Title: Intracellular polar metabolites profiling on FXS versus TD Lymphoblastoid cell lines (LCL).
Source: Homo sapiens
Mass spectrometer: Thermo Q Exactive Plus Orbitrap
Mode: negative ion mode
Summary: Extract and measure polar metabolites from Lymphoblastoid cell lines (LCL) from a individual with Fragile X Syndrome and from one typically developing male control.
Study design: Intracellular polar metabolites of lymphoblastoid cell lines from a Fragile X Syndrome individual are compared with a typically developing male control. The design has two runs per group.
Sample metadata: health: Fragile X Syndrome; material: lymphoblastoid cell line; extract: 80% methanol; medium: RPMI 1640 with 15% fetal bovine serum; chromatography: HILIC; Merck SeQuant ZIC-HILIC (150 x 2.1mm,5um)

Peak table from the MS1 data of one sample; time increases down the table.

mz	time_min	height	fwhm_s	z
336.875	10.36	3.8e4	39	-
216.928	10.40	3.2e5	44	-
122.019	10.40	9.4e4	25	-
122.028	10.40	8.3e4	32	-
198.917	10.40	6.7e4	42	-
96.965	10.40	6.5e4	9	-
434.852	10.40	4.8e4	36	-
119.034	10.40	4.1e4	9	-
157.115	10.43	4.4e4	17	-
213.015	10.43	4.2e4	15	-
132.867	10.45	1.9e5	103	-
289.068	10.45	1.6e5	9	1
371.538	10.45	1.1e5	12	2
282.953	10.48	1.0e5	25	-
744.085	10.48	7.3e4	12	-
157.116	10.48	4.7e4	19	-
91.029	10.50	3.2e5	4	-
122.031	10.50	6.0e4	28	-
136.862	10.50	5.8e4	44	-
96.976	10.50	5.2e4	22	-
338.067	10.50	8.8e4	9	-
98.965	10.52	3.9e5	6	-
131.035	10.52	3.1e5	4	-
125.899	10.52	5.7e4	10	-
535.085	10.52	5.5e4	10	2
176.941	10.52	5.5e4	26	-
132.019	10.52	5.3e4	7	-
176.057	10.52	4.5e4	6	-
107.036	10.52	4.3e4	6	-
203.093	10.52	4.3e4	12	-
238.910	10.55	6.8e4	27	-
158.943	10.55	5.0e4	34	-
236.023	10.57	3.0e5	10	1
134.864	10.57	1.1e5	89	-
99.080	10.60	5.0e4	89	-
91.029	10.62	2.8e5	7	-
205.035	10.62	8.2e4	13	-
274.057	10.62	4.5e4	10	-
167.977	10.62	3.7e4	12	-
256.003	10.65	5.2e4	15	-
244.952	10.65	4.7e4	13	-
334.958	10.67	1.6e5	7	1
186.964	10.67	9.8e4	13	-
264.952	10.67	5.5e4	8	-
148.963	10.67	4.3e4	6	-
228.921	10.67	3.8e4	10	-
88.039	10.69	4.0e5	7	-
210.972	10.69	9.2e4	12	-
288.950	10.69	6.5e4	10	-
122.019	10.69	6.4e4	9	-
157.115	10.69	4.9e4	42	-
80.964	10.72	2.2e5	13	-
122.034	10.72	1.6e5	6	-
588.076	10.72	1.0e5	10	1
125.899	10.72	5.6e4	12	-
633.128	10.72	7.9e4	12	1
709.117	10.74	4.3e4	12	-
668.065	10.74	3.9e4	12	-
306.067	10.75	4.0e4	10	-
131.035	10.77	3.1e5	6	-
138.066	10.77	9.4e4	13	-
135.055	10.77	6.7e4	16	-
200.057	10.77	6.3e4	7	-
669.061	10.77	4.9e4	13	1
199.097	10.77	4.3e4	38	-
167.057	10.77	3.9e4	6	-
264.942	10.77	2.0e5	16	-
667.065	10.77	1.0e5	12	-
404.044	10.77	4.5e4	22	1
91.029	10.79	3.0e5	6	-
122.019	10.79	9.3e4	13	-
138.030	10.79	6.7e4	16	-
135.030	10.79	6.7e4	13	-
188.057	10.79	6.1e4	25	-
439.076	10.79	5.6e4	17	1
178.061	10.79	5.3e4	9	-
193.072	10.79	5.0e4	16	-
161.082	10.79	4.7e4	7	-
132.019	10.79	4.5e4	7	-
84.019	10.79	4.2e4	9	-
176.925	10.79	4.1e4	10	-
137.046	10.79	3.8e4	10	-
200.093	10.82	5.5e4	29	-
261.073	10.82	4.6e4	16	-
136.862	10.82	4.3e4	22	-
146.054	10.82	4.2e4	15	-
112.050	10.82	3.8e4	17	-
275.017	10.82	1.5e5	16	1
247.057	10.82	9.2e4	13	-
493.946	10.82	6.3e4	11	1
282.953	10.84	2.0e5	13	1
274.965	10.84	8.7e4	10	-
125.899	10.84	6.7e4	12	-
157.117	10.84	5.3e4	13	-
133.086	10.84	3.8e4	19	-
402.995	10.84	2.0e5	13	-
372.985	10.84	1.4e5	10	1
254.904	10.84	9.4e4	13	-
602.908	10.86	1.1e5	16	1
522.941	10.86	9.6e4	13	1
96.955	10.86	9.4e4	4	-
122.031	10.86	5.8e4	6	-
96.971	10.86	4.5e4	6	-
550.937	10.87	1.0e5	14	-
138.969	10.89	3.3e5	15	-
174.936	10.89	2.1e5	15	-
98.963	10.89	1.2e5	12	-
97.958	10.89	1.2e5	12	-
96.963	10.89	1.0e5	9	-
196.931	10.89	9.1e4	10	-
195.926	10.89	8.7e4	9	-
176.916	10.89	8.6e4	9	-
252.960	10.89	4.8e4	14	-
141.029	10.89	4.8e4	10	-
203.093	10.89	4.1e4	13	-
624.890	10.89	3.9e4	19	-
91.029	10.91	3.2e5	7	-
216.909	10.91	1.3e5	9	-
96.956	10.91	1.1e5	6	-
118.941	10.91	9.3e4	13	-
120.019	10.91	6.5e4	17	-
98.035	10.91	5.1e4	12	-
136.939	10.91	5.1e4	9	-
210.078	10.91	5.0e4	16	-
162.077	10.91	4.7e4	15	-
151.075	10.91	4.6e4	63	-
119.034	10.91	4.4e4	50	-
191.093	10.91	4.0e4	10	-
213.077	10.91	3.9e4	17	-
442.017	10.92	1.5e5	16	1
131.035	10.94	3.0e5	4	-
216.919	10.94	9.9e4	10	-
96.962	10.94	7.3e4	10	-
178.061	10.94	7.0e4	12	-
165.077	10.94	4.9e4	15	-
272.914	10.94	4.7e4	12	-
144.065	10.94	4.4e4	42	-
213.015	10.94	4.1e4	17	-
140.070	10.94	3.9e4	38	-
288.987	10.96	5.4e4	8	-
102.018	10.96	4.4e4	50	-
290.968	10.99	7.9e4	10	-
122.020	10.99	7.2e4	6	-
122.035	11.06	3.9e5	23	-
131.035	11.06	3.5e5	7	-
98.023	11.06	3.5e5	31	-
111.019	11.06	2.5e5	58	-
94.003	11.06	1.1e5	6	-
138.066	11.06	1.0e5	6	-
158.046	11.06	9.1e4	9	-
135.030	11.06	7.5e4	9	-
125.899	11.06	7.0e4	9	-
205.072	11.06	6.1e4	6	-
132.019	11.06	5.4e4	6	-
174.066	11.06	4.9e4	23	-
158.035	11.06	4.6e4	6	-
183.066	11.06	4.5e4	10	-
200.057	11.06	4.4e4	6	-
126.018	11.06	4.3e4	23	-
135.019	11.06	4.3e4	6	-
196.062	11.06	4.3e4	9	-
84.019	11.06	4.2e4	6	-
262.057	11.06	3.9e4	12	-
149.035	11.06	3.9e4	6	-
156.056	11.06	3.8e4	10	-
80.964	11.08	2.2e5	22	-
191.007	11.08	6.5e4	15	-
122.031	11.08	5.2e4	12	-
157.129	11.08	4.0e4	15	-
458.948	11.08	3.9e4	22	-
294.993	11.11	2.4e5	20	-
217.015	11.11	7.7e4	13	-
296.982	11.11	6.7e4	12	-
293.997	11.11	5.8e4	22	-
131.035	11.13	3.4e5	6	-
136.050	11.13	2.1e5	10	-
168.990	11.13	1.1e5	12	-
122.028	11.13	8.8e4	39	-
230.999	11.13	8.4e4	12	-
122.019	11.13	6.6e4	10	-
141.055	11.13	5.0e4	200	-
223.073	11.13	4.0e4	4	-
360.971	11.14	7.0e4	17	1
98.965	11.16	4.1e5	63	-
503.946	11.16	1.2e5	14	1
175.024	11.16	4.0e4	15	-
105.018	11.16	3.9e4	10	-
521.957	11.16	6.5e4	14	1
73.028	11.18	3.8e5	73	-
115.039	11.18	3.3e5	84	-
251.470	11.18	2.6e5	12	2
91.029	11.18	1.7e5	7	-
274.473	11.18	8.5e4	12	2
147.029	11.18	7.2e4	44	-
205.035	11.18	6.9e4	12	-
402.011	11.18	4.4e4	15	1
604.070	11.18	1.1e5	12	1
87.044	11.20	2.5e5	13	-
122.019	11.20	8.5e4	6	-
252.468	11.20	4.9e4	9	-
136.862	11.20	3.9e4	31	-
156.066	11.20	3.9e4	38	-
372.971	11.23	3.7e4	34	1
75.007	11.25	2.8e5	121	-
85.028	11.25	1.7e5	39	-
136.050	11.28	2.9e5	6	-
108.019	11.28	1.8e5	16	-
94.003	11.28	7.8e4	9	-
122.031	11.28	6.4e4	13	-
188.057	11.28	5.9e4	13	-
140.045	11.28	5.8e4	16	-
135.030	11.28	5.3e4	7	-
84.019	11.28	3.9e4	9	-
368.999	11.30	1.1e5	16	-
118.950	11.30	5.1e4	182	-
98.035	11.30	4.7e4	20	-
243.062	11.30	4.1e4	36	-
199.097	11.33	4.4e4	99	-
314.905	11.33	6.1e4	40	-
190.073	11.35	8.4e4	15	-
134.071	11.35	8.3e4	16	-
116.024	11.35	7.2e4	13	-
304.079	11.35	5.7e4	9	-
200.057	11.35	5.3e4	13	-
174.077	11.35	4.9e4	10	-
119.060	11.35	4.2e4	17	-
205.072	11.35	3.9e4	16	-
151.061	11.35	3.8e4	7	-
225.089	11.35	6.0e4	9	-
122.035	11.37	3.4e5	16	-
131.035	11.37	3.4e5	6	-
118.040	11.37	2.0e5	13	-
80.964	11.37	2.0e5	18	-
107.043	11.37	1.7e5	15	-
93.008	11.37	1.3e5	16	-
146.035	11.37	9.6e4	16	-
201.077	11.37	8.3e4	10	-
216.088	11.37	8.2e4	15	-
133.040	11.37	8.2e4	15	-
122.019	11.37	8.0e4	26	-
158.046	11.37	8.0e4	15	-
228.089	11.37	7.1e4	9	-
120.019	11.37	6.8e4	15	-
161.082	11.37	6.4e4	16	-
133.059	11.37	5.4e4	13	-
178.061	11.37	5.3e4	15	-
213.089	11.37	5.1e4	15	-
96.055	11.37	5.1e4	13	-
203.093	11.37	4.9e4	13	-
229.084	11.37	4.7e4	5	-
146.060	11.37	4.4e4	50	-
123.021	11.37	4.4e4	25	-
122.031	11.37	4.3e4	6	-
232.084	11.37	4.3e4	6	-
89.013	11.37	4.0e4	6	-
216.928	11.40	1.8e5	99	-
238.910	11.40	5.5e4	86	-
125.899	11.40	5.3e4	7	-
254.913	11.40	4.8e4	35	-
191.010	11.42	8.8e4	13	-
191.028	11.42	7.3e4	12	-
122.020	11.42	6.6e4	9	-
108.055	11.42	6.3e4	18	-
164.082	11.42	4.9e4	7	-
131.035	11.45	2.3e5	6	-
154.964	11.45	1.5e5	15	-
191.056	11.45	7.0e4	16	-
166.061	11.45	6.1e4	16	-
151.075	11.45	4.6e4	7	-
160.062	11.45	4.4e4	10	-
76.003	11.45	3.9e4	10	-
154.998	11.47	4.3e4	12	-
336.888	11.47	3.8e4	36	-
90.970	11.50	2.1e5	36	-
125.899	11.50	4.9e4	9	-
125.096	11.52	4.2e4	82	-
88.039	11.54	4.1e5	7	-
87.007	11.54	2.1e5	16	-
131.035	11.54	1.4e5	6	-
157.115	11.54	4.7e4	15	-
216.915	11.54	4.2e4	35	-
161.008	11.54	3.9e4	7	-
238.897	11.54	3.8e4	20	-
422.088	11.55	2.2e5	10	1
98.023	11.57	3.5e5	15	-
136.050	11.57	3.2e5	12	-
115.039	11.57	2.8e5	36	-
91.029	11.57	2.3e5	7	-
138.066	11.57	9.0e4	13	-
131.081	11.57	6.5e4	19	-
152.926	11.57	4.3e4	18	-
72.992	11.57	4.1e4	13	-
119.034	11.57	4.1e4	20	-
122.029	11.59	6.9e4	25	-
102.987	11.59	5.2e4	74	-
191.010	11.62	4.3e4	20	-
157.116	11.62	4.3e4	19	-
131.035	11.64	3.9e5	7	-
159.893	11.64	6.5e4	42	-
96.055	11.64	4.8e4	9	-
153.030	11.64	4.8e4	10	-
230.104	11.64	4.0e4	9	-
182.963	11.64	3.8e4	9	-
154.061	11.64	3.7e4	13	-
156.894	11.67	5.8e4	48	-
183.138	11.67	4.4e4	26	-
93.000	11.69	3.7e4	13	-
134.046	11.71	3.1e5	6	-
91.029	11.71	2.1e5	4	-
96.959	11.74	2.0e5	15	-
160.892	11.74	7.3e4	47	-
146.054	11.74	5.5e4	7	-
136.050	11.76	3.8e5	6	-
121.051	11.76	3.7e5	7	-
118.040	11.76	3.2e5	4	-
159.067	11.76	3.1e5	7	-
186.078	11.76	2.7e5	7	-
107.024	11.76	2.4e5	7	-
147.066	11.76	2.1e5	7	-
93.008	11.76	2.0e5	6	-
149.046	11.76	1.9e5	6	-
202.073	11.76	1.6e5	7	-
173.046	11.76	1.4e5	7	-
119.024	11.76	1.3e5	7	-
160.051	11.76	1.3e5	16	-
144.056	11.76	1.3e5	7	-
138.066	11.76	1.2e5	6	-
146.035	11.76	1.2e5	6	-
190.073	11.76	1.2e5	6	-
188.057	11.76	1.0e5	6	-
214.073	11.76	1.0e5	7	-
116.024	11.76	1.0e5	7	-
94.003	11.76	1.0e5	6	-
123.019	11.76	1.0e5	7	-
108.038	11.76	9.4e4	7	-
120.019	11.76	8.8e4	7	-
135.030	11.76	8.6e4	7	-
151.050	11.76	7.5e4	6	-
122.019	11.76	7.2e4	10	-
212.093	11.76	7.1e4	12	-
193.072	11.76	6.7e4	7	-
225.089	11.76	6.6e4	6	-
200.057	11.76	6.5e4	7	-
196.062	11.76	6.5e4	4	-
200.093	11.76	6.4e4	6	-
137.046	11.76	6.4e4	6	-
147.029	11.76	6.2e4	13	-
159.030	11.76	6.2e4	6	-
203.093	11.76	6.1e4	9	-
174.066	11.76	6.0e4	10	-
164.082	11.76	5.5e4	7	-
204.088	11.76	5.3e4	7	-
156.056	11.76	5.0e4	7	-
230.104	11.76	4.7e4	3	-
185.046	11.76	4.4e4	6	-
239.105	11.76	4.3e4	3	-
242.104	11.76	4.0e4	6	-
167.057	11.76	3.8e4	18	-
203.057	11.76	3.8e4	10	-
256.003	11.79	1.1e5	13	-
157.115	11.79	5.0e4	29	-
88.039	11.81	3.5e5	10	-
242.873	11.81	8.4e4	54	-
271.473	11.82	7.8e4	15	2
74.992	11.84	2.5e5	35	-
543.952	11.84	2.4e5	18	1
90.970	11.84	2.2e5	12	-
122.031	11.84	5.0e4	7	-
98.023	11.86	3.5e5	12	-
131.035	11.86	2.0e5	6	-
236.870	11.86	9.4e4	33	-
138.066	11.86	7.8e4	6	-
125.899	11.86	5.6e4	6	-
164.894	11.86	4.5e4	34	-
579.028	11.89	1.5e5	10	1
204.033	11.89	5.3e4	13	-
157.117	11.89	4.2e4	13	-
116.927	11.91	2.3e5	39	-
98.035	11.91	5.6e4	9	-
96.055	11.91	4.9e4	22	-
232.084	11.91	4.8e4	4	-
151.061	11.91	4.1e4	13	-
213.077	11.91	4.0e4	10	-
158.892	11.91	3.9e4	44	-
229.084	11.91	3.9e4	3	-
134.046	11.93	2.8e5	6	-
240.871	11.93	2.0e5	144	-
238.870	11.93	1.5e5	136	-
234.872	11.93	1.3e5	47	-
248.023	11.93	1.1e5	16	-
239.871	11.93	7.8e4	48	-
161.893	11.93	3.8e4	44	-
237.871	11.94	1.3e5	137	-
146.060	11.96	4.1e4	55	-
125.899	11.98	5.5e4	9	-
134.046	12.01	2.9e5	15	-
87.044	12.03	2.6e5	53	-
80.964	12.03	2.0e5	44	-
71.012	12.03	1.3e5	12	-
122.019	12.03	7.2e4	10	-
